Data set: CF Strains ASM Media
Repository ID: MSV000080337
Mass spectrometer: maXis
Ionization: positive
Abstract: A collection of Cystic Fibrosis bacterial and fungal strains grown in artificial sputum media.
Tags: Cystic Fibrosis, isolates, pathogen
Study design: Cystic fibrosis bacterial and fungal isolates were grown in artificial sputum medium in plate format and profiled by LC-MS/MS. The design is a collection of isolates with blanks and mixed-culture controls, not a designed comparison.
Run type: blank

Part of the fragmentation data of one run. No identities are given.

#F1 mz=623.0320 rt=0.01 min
(623.034 1000) (540.008 900) (393.973 278) (558.016 200) (455.986 189) (413.975 173)
(475.990 166) (477.989 156) (351.959 153) (331.950 118) (541.001 106) (415.971 105)
(47.038 101) (457.994 94) (395.963 91) (269.941 84) (478.982 84) (126.017 81)

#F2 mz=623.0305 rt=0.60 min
(540.006 1000) (623.031 977) (558.018 434) (477.984 336) (331.964 189) (475.990 179)
(186.963 171) (353.960 157) (455.990 155) (494.000 152) (476.988 144) (292.912 143)
(416.964 128) (541.033 120) (289.946 115) (290.000 115) (308.925 115) (167.020 112)

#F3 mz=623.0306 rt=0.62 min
(623.030 1000) (540.004 922) (558.020 493) (477.988 373) (475.991 342) (413.975 255)
(455.987 255) (393.975 248) (416.957 172) (415.969 167) (353.956 147) (559.025 143)
(478.988 137) (331.952 130) (542.003 128) (290.928 122) (105.983 120) (433.982 113)

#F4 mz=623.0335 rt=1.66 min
(623.031 1000) (540.006 673) (477.991 380) (558.018 346) (475.991 290) (393.977 279)
(291.943 242) (415.970 218) (541.010 189) (395.963 184) (413.976 175) (351.967 173)
(180.977 154) (352.946 141) (349.961 135) (455.987 127) (329.949 120) (396.961 120)

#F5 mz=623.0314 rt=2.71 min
(623.032 1000) (540.007 884) (477.991 347) (393.965 345) (558.017 319) (413.978 277)
(331.950 238) (289.945 229) (475.996 223) (602.025 218) (415.975 216) (411.977 203)
(329.955 196) (540.998 190) (455.988 188) (478.996 186) (307.951 170) (321.945 164)

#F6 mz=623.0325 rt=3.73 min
(623.032 1000) (540.003 671) (558.015 536) (477.997 417) (393.973 358) (475.994 291)
(331.959 254) (290.004 192) (413.976 179) (457.984 177) (542.010 177) (559.074 172)
(349.958 170) (541.009 155) (348.787 152) (244.952 150) (289.950 150) (278.911 146)

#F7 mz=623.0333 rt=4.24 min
(540.005 1000) (623.030 884) (558.016 795) (475.994 565) (393.970 560) (455.987 297)
(477.991 261) (291.937 198) (242.931 179) (248.981 176) (229.984 164) (268.923 164)
(196.999 162) (207.801 162) (290.932 162) (413.974 162) (493.991 162) (287.948 159)

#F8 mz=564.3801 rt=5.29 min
(564.380 1000) (382.105 412) (303.121 289) (342.898 289) (205.008 263) (562.297 254)
(456.963 241) (413.778 224) (319.904 219) (371.133 219) (248.806 206) (311.895 202)
(346.015 202) (562.123 202) (267.120 197) (377.047 197) (277.144 189) (388.907 189)

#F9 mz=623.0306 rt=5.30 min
(540.005 1000) (477.993 627) (623.031 572) (413.977 552) (475.988 401) (393.964 391)
(558.012 276) (415.972 242) (457.981 242) (245.942 224) (331.961 217) (269.934 210)
(308.935 210) (455.986 199) (478.977 190) (289.941 165) (247.934 161) (416.954 156)

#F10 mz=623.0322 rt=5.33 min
(540.006 1000) (623.030 679) (477.992 341) (558.014 319) (476.001 239) (354.942 235)
(455.984 228) (393.968 190) (479.989 170) (175.037 159) (413.969 153) (105.985 150)
(353.745 150) (478.974 148) (290.007 146) (415.974 146) (311.944 144) (205.008 135)

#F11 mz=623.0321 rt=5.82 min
(540.008 1000) (623.035 827) (477.993 293) (475.989 276) (558.017 265) (540.999 238)
(413.974 228) (331.957 128) (455.986 120) (457.982 116) (373.955 114) (393.970 114)
(456.946 114) (291.957 113) (351.972 113) (415.976 106) (494.009 106) (585.002 103)

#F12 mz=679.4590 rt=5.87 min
(679.465 1000) (496.712 138) (117.100 135) (521.973 123) (411.029 120) (255.079 114)
(378.902 112) (453.799 112) (523.131 103) (369.913 99) (563.189 97) (636.430 97)
(310.766 95) (566.127 95) (433.987 88) (478.223 84) (503.795 82) (622.034 82)

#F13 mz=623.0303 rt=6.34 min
(540.006 1000) (623.033 627) (415.974 258) (558.017 232) (455.994 225) (475.992 217)
(393.971 207) (371.961 186) (477.995 166) (541.013 166) (405.022 137) (136.930 134)
(585.829 124) (274.931 117) (290.001 108) (341.254 108) (543.188 108) (291.942 107)

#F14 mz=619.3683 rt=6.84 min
(540.002 1000) (475.993 523) (558.016 469) (619.370 461) (393.960 394) (477.988 302)
(351.957 199) (455.985 194) (415.966 189) (331.944 175) (353.963 175) (145.099 170)
(310.321 167) (479.968 162) (359.229 154) (558.059 154) (193.958 151) (449.474 151)

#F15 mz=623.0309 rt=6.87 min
(540.002 1000) (558.016 515) (623.031 462) (477.989 453) (475.993 304) (353.954 220)
(415.972 209) (393.978 183) (457.978 172) (115.085 162) (617.604 158) (373.973 155)
(151.034 153) (333.940 151) (606.999 151) (330.977 149) (392.932 144) (290.922 141)

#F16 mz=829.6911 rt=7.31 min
(184.073 1000) (57.928 122) (690.759 120) (182.849 112) (687.645 108) (689.634 108)
(425.826 103) (384.397 99) (273.161 95) (715.873 87) (648.613 86) (242.287 84)
(348.816 80) (649.628 80) (613.516 74) (807.020 74) (575.502 72) (694.075 70)

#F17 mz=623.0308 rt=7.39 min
(540.009 1000) (623.035 751) (558.020 504) (477.990 454) (331.960 289) (393.969 276)
(621.415 231) (475.997 207) (247.939 199) (269.944 189) (337.205 186) (240.203 181)
(338.305 179) (97.031 173) (191.959 163) (351.961 163) (291.913 160) (457.983 160)

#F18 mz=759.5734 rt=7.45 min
(184.074 1000) (169.139 116) (455.325 116) (86.099 112) (757.380 100) (124.999 98)
(568.419 97) (427.193 93) (563.439 91) (575.498 90) (404.247 88) (502.671 88)
(559.041 88) (586.234 88) (229.113 86) (357.179 86) (301.197 83) (201.124 81)

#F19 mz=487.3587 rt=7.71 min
(487.360 1000) (397.179 150) (193.007 148) (95.085 146) (331.184 128) (313.019 118)
(233.154 116) (275.205 116) (325.224 114) (344.254 112) (291.214 109) (379.932 109)
(311.260 107) (215.111 102) (207.102 96) (468.393 96) (393.106 93) (194.075 87)

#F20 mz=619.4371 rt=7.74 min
(540.001 1000) (619.444 661) (393.976 342) (477.989 289) (373.962 253) (331.948 232)
(558.022 226) (125.994 205) (193.035 199) (271.966 196) (415.970 196) (439.299 190)
(476.006 188) (354.936 182) (413.964 179) (328.750 176) (247.135 173) (354.876 173)

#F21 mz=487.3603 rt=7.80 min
(487.360 1000) (113.098 102) (294.869 88) (359.316 85) (136.075 78) (243.086 78)
(405.379 78) (395.292 75) (392.995 68) (147.084 67) (485.357 65) (190.845 64)
(316.999 62) (131.003 61) (134.033 59) (289.162 52) (408.310 50) (176.064 38)

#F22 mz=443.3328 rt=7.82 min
(443.334 1000) (141.059 165) (139.031 157) (235.174 151) (297.225 124) (142.897 118)
(202.115 107) (231.061 101) (341.192 97) (140.958 95) (403.911 93) (198.069 89)
(204.888 85) (213.168 85) (359.240 85) (391.267 85) (176.064 83) (344.014 81)

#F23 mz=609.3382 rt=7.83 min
(609.337 1000) (268.929 86) (95.085 77) (135.082 77) (486.171 74) (553.022 62)
(184.074 57) (256.831 56) (590.375 56) (212.159 53) (318.030 48) (323.158 48)
(325.181 48) (549.102 48) (270.948 47) (425.379 47) (339.282 46) (586.084 46)

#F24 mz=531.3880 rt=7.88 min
(531.390 1000) (242.801 152) (277.015 146) (216.981 118) (151.977 105) (357.664 105)
(235.128 103) (175.032 101) (311.250 96) (269.073 92) (399.163 92) (339.282 86)
(416.760 77) (443.321 71) (349.166 54) (462.744 49)

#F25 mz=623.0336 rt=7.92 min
(540.008 1000) (623.035 819) (558.011 628) (477.989 579) (331.952 489) (115.087 470)
(455.987 470) (620.443 376) (621.422 372) (393.972 320) (352.958 293) (541.013 271)
(141.062 267) (394.021 259) (269.935 256) (352.308 256) (145.996 241) (137.060 237)

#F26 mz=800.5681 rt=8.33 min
(184.074 1000) (185.080 159) (661.613 115) (183.799 101) (663.778 96) (602.376 95)
(146.979 89) (384.226 88) (785.648 88) (467.396 85) (125.004 79) (564.625 79)
(659.606 79) (378.311 78) (157.127 75) (209.113 75) (286.885 72) (729.533 72)

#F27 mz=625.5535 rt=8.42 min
(622.032 1000) (115.087 606) (623.036 274) (351.304 198) (89.066 192) (625.560 164)
(269.935 153) (540.015 149) (329.952 147) (352.285 143) (233.069 138) (290.947 136)
(113.072 134) (558.069 134) (116.066 132) (309.999 128) (247.939 123) (232.924 115)

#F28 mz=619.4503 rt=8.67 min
(264.265 1000) (117.089 635) (451.186 508) (551.406 508) (555.577 508) (282.280 492)
(425.272 452) (175.140 428) (448.454 428) (265.271 421) (211.086 381) (247.247 381)
(347.948 381) (455.333 381) (600.981 381) (221.115 373) (341.203 357) (291.221 349)

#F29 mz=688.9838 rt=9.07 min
(551.505 1000) (549.488 938) (552.506 342) (550.490 251) (591.527 193) (186.127 163)
(549.256 117) (233.180 111) (273.181 108) (215.146 102) (314.273 100) (548.981 96)
(551.593 95) (319.343 91) (568.011 91) (408.145 89) (117.091 78) (123.115 78)

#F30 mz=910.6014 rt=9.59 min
(577.518 1000) (162.075 843) (164.008 472) (578.517 373) (740.519 222) (648.006 192)
(575.499 189) (311.263 184) (284.845 175) (552.508 169) (741.529 169) (248.117 163)
(738.507 163) (908.540 163) (762.514 152) (867.521 152) (305.983 149) (249.855 146)

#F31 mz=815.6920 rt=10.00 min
(184.073 1000) (264.270 358) (98.078 105) (616.601 102) (265.274 83) (185.074 80)
(797.691 74) (135.115 65) (254.267 64) (456.132 64) (635.617 62) (282.289 60)
(211.243 59) (371.165 59) (374.970 59) (115.081 58) (177.118 58) (633.589 58)

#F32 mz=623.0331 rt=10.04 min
(264.268 1000) (540.007 632) (623.027 360) (477.987 321) (265.270 311) (558.016 305)
(393.971 266) (282.281 254) (252.270 188) (413.977 170) (290.922 164) (475.991 157)
(541.001 156) (351.963 139) (331.953 133) (620.647 123) (265.922 121) (283.278 120)

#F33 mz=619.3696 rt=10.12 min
(264.267 1000) (282.281 465) (619.364 419) (540.008 363) (558.014 290) (475.990 285)
(197.063 194) (617.521 191) (127.113 188) (232.929 188) (574.377 185) (149.130 183)
(268.307 180) (540.117 180) (248.979 175) (290.021 172) (373.961 172) (252.267 167)

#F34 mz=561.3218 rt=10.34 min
(282.280 1000) (310.309 824) (561.320 310) (559.522 295) (559.371 231) (281.294 209)
(309.325 181) (327.338 149) (542.415 104) (182.889 87) (177.139 86) (165.130 83)
(346.970 81) (114.098 77) (559.486 73) (259.030 72) (298.281 72) (262.243 71)

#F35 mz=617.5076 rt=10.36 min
(617.513 1000) (615.581 925) (475.985 633) (540.003 571) (574.359 517) (248.000 449)
(447.262 428) (331.994 422) (491.303 408) (107.070 395) (300.110 381) (518.000 381)
(579.040 381) (533.336 374) (133.082 367) (205.113 367) (249.169 367) (264.267 361)

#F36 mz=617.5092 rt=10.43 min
(617.508 1000) (184.897 857) (495.980 833) (150.141 738) (310.327 714) (540.011 714)
(470.308 702) (475.999 690) (599.596 690) (198.021 667) (491.316 655) (615.476 655)
(361.266 643) (499.257 643) (197.116 631) (271.222 619) (330.995 619) (393.964 607)

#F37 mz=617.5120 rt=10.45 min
(539.999 1000) (361.266 560) (367.188 530) (309.967 522) (91.033 500) (336.953 500)
(226.877 477) (364.329 477) (558.014 477) (576.432 424) (121.019 417) (287.947 417)
(177.123 409) (377.158 409) (157.084 401) (615.569 401) (280.270 386) (536.997 386)

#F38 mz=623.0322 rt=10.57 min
(264.268 1000) (623.027 741) (540.002 528) (619.365 507) (393.968 334) (620.370 323)
(475.985 284) (621.364 262) (558.019 259) (116.087 255) (477.995 255) (621.416 252)
(184.798 248) (559.516 245) (196.868 241) (237.254 238) (251.138 234) (541.016 234)

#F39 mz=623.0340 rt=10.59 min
(264.267 1000) (623.032 785) (477.998 541) (540.008 423) (558.015 365) (282.276 351)
(478.988 328) (476.002 310) (265.271 267) (621.373 256) (455.998 230) (62.046 218)
(559.516 216) (393.980 207) (541.007 207) (280.190 193) (207.984 187) (208.966 187)

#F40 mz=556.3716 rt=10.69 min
(312.324 1000) (177.113 929) (507.277 914) (299.282 857) (137.058 843) (133.080 771)
(87.044 743) (161.141 729) (364.208 729) (265.267 714) (553.519 671) (124.087 657)
(283.280 643) (206.891 586) (165.155 571) (327.195 571) (425.281 571) (298.333 557)

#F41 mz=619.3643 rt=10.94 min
(619.365 1000) (264.269 938) (617.574 484) (559.520 367) (540.009 315) (265.266 284)
(109.106 277) (282.279 277) (602.605 242) (130.165 235) (216.930 221) (413.978 221)
(617.479 218) (362.311 208) (455.461 208) (501.562 208) (409.918 204) (426.035 204)

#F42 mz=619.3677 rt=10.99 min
(619.363 1000) (264.270 691) (475.986 555) (540.002 466) (495.995 361) (272.288 351)
(429.286 314) (210.221 309) (524.368 304) (262.314 293) (362.307 293) (371.961 293)
(575.364 293) (91.058 288) (290.936 288) (455.982 288) (271.986 283) (282.290 283)

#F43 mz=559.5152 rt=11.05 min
(559.517 1000) (291.174 138) (107.965 124) (231.234 122) (447.227 119) (175.014 117)
(557.475 111) (515.423 107) (229.060 101) (515.326 101) (189.128 99) (264.069 99)
(245.145 98) (201.074 94) (281.293 94) (435.222 88) (184.074 86) (517.320 84)

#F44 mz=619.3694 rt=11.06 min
(619.372 1000) (264.270 691) (539.996 434) (265.263 418) (264.874 354) (616.578 349)
(179.039 341) (362.307 281) (496.700 281) (573.342 277) (559.519 257) (284.818 249)
(455.984 241) (494.001 237) (98.062 233) (334.212 229) (121.068 225) (439.000 225)

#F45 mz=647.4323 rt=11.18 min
(264.266 1000) (282.278 385) (647.435 257) (280.273 145) (235.210 125) (263.251 125)
(262.257 123) (357.235 123) (294.073 119) (318.157 117) (398.833 115) (253.269 114)
(266.268 110) (165.940 106) (119.876 102) (265.269 101) (629.592 99) (283.281 97)

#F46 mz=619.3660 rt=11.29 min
(619.365 1000) (539.998 327) (617.454 278) (616.594 271) (264.269 267) (559.513 260)
(184.106 253) (531.590 249) (283.280 238) (176.988 235) (573.357 235) (263.249 224)
(264.223 210) (583.508 210) (186.960 206) (203.170 206) (282.279 203) (457.973 203)

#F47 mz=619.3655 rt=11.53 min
(619.362 1000) (282.279 241) (540.010 196) (262.249 192) (264.268 188) (573.353 165)
(616.583 144) (387.403 136) (491.326 136) (348.924 134) (227.980 128) (219.059 124)
(268.984 124) (292.300 122) (269.037 120) (393.981 120) (561.388 120) (195.098 115)

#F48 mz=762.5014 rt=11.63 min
(184.073 1000) (762.498 379) (185.073 286) (460.297 154) (233.178 141) (498.992 141)
(390.364 138) (260.107 136) (625.082 134) (135.119 132) (86.097 127) (161.018 127)
(441.306 125) (182.062 123) (419.317 121) (207.105 118) (327.220 118) (661.623 112)

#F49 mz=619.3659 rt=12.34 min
(619.366 1000) (264.271 404) (540.018 296) (139.980 236) (573.362 236) (616.570 175)
(80.949 167) (366.321 154) (558.013 149) (305.928 146) (211.075 144) (515.247 144)
(353.952 139) (538.018 136) (616.846 136) (282.285 134) (90.978 131) (421.225 131)

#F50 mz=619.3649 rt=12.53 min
(619.368 1000) (559.520 455) (573.358 384) (264.270 375) (282.311 318) (265.213 308)
(388.151 303) (483.156 294) (344.309 289) (261.166 280) (455.981 275) (311.295 256)
(393.960 256) (148.936 251) (262.256 251) (265.265 246) (357.186 246) (369.393 246)

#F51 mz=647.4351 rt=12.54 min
(264.270 1000) (138.907 323) (282.285 198) (206.898 168) (82.067 151) (150.142 151)
(229.152 151) (117.092 145) (381.002 125) (525.389 125) (629.663 125) (326.817 123)
(216.925 119) (467.305 117) (645.625 115) (264.307 113) (211.202 111) (283.279 111)

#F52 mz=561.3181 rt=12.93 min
(559.378 1000) (561.323 531) (559.518 412) (516.328 178) (206.892 147) (559.588 140)
(200.093 129) (559.188 125) (221.149 123) (469.320 121) (493.062 114) (515.322 114)
(140.978 112) (512.463 112) (93.071 110) (310.302 110) (170.916 107) (282.276 107)

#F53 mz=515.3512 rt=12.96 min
(515.356 1000) (161.020 168) (256.266 166) (115.969 159) (513.325 145) (513.511 135)
(381.014 130) (159.962 128) (267.819 128) (496.965 128) (337.800 126) (123.095 123)
(512.542 123) (275.277 121) (177.031 118) (190.922 116) (427.275 116) (162.996 111)

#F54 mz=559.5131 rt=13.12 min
(559.521 1000) (218.917 154) (101.136 136) (515.301 136) (135.001 129) (216.923 124)
(332.951 124) (527.390 124) (242.285 122) (528.313 122) (284.260 113) (351.032 113)
(322.840 108) (162.914 106) (331.172 101) (223.895 99) (505.960 99) (509.530 99)

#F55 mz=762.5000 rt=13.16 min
(762.499 1000) (184.073 604) (101.071 206) (185.079 152) (301.217 108) (281.122 100)
(129.063 97) (100.127 92) (102.074 91) (223.191 86) (415.248 85) (417.258 85)
(265.251 84) (505.328 84) (481.243 82) (559.505 80) (639.903 80) (185.005 78)

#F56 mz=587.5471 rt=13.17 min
(587.546 1000) (305.163 145) (459.282 143) (312.200 141) (243.283 126) (256.910 126)
(150.063 124) (400.207 122) (165.086 120) (295.206 120) (216.916 112) (585.540 112)
(326.896 110) (132.986 106) (260.170 106) (307.895 101) (321.196 101) (382.069 99)

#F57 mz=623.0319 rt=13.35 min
(540.003 1000) (623.034 719) (477.983 335) (455.989 277) (416.959 249) (502.689 222)
(331.949 220) (540.999 214) (413.985 211) (188.000 202) (368.233 199) (187.028 191)
(127.990 188) (280.889 179) (475.989 170) (282.274 168) (397.976 165) (328.235 159)
